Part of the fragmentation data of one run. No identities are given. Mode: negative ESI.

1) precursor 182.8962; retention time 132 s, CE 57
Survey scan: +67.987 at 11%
93.3497:139 94.9161:999 96.2316:148 105.1882:135 138.9062:390 165.9173:134

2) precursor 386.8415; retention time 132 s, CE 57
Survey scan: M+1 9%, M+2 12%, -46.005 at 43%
79.6580:628 92.9184:783 154.7218:789 224.8608:999

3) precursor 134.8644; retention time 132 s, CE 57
50.8508:74 81.6324:56 82.9429:58 86.7816:64 99.5455:62 100.7187:68 107.8754:59 134.8646:999

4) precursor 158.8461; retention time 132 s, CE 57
57.1019:53 59.5969:56 62.9668:59 73.3927:54 80.4849:62 126.0412:60 158.8463:999

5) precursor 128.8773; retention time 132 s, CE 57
60.2940:122 64.7734:140 78.5623:127 82.4701:117 83.8784:109 128.8773:999

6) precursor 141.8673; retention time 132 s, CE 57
62.3848:149 78.0503:226 83.3411:189 84.4582:183 98.7590:140 104.0473:155 116.7529:147 128.6289:182 141.8671:999

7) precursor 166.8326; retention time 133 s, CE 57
58.8735:28 73.6629:30 83.8819:28 108.4673:32 126.2189:29 166.8328:999

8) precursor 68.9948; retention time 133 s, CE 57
63.2505:59 68.9949:999

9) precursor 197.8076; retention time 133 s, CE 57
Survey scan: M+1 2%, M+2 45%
160.8415:369 162.8135:11 162.8386:999 162.8747:16 197.8077:747

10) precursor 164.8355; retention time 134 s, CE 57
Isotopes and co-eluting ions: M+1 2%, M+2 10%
114.0843:7 164.8357:999

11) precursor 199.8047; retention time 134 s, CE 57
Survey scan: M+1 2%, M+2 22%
162.8001:12 162.8386:882 164.7994:12 164.8356:773 164.8793:9 199.8047:999

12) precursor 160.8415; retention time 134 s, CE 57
50.0185:7 76.0021:6 160.8416:999

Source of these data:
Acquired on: Thermo Q Exactive HF hybrid Orbitrap
Run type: blank
Study: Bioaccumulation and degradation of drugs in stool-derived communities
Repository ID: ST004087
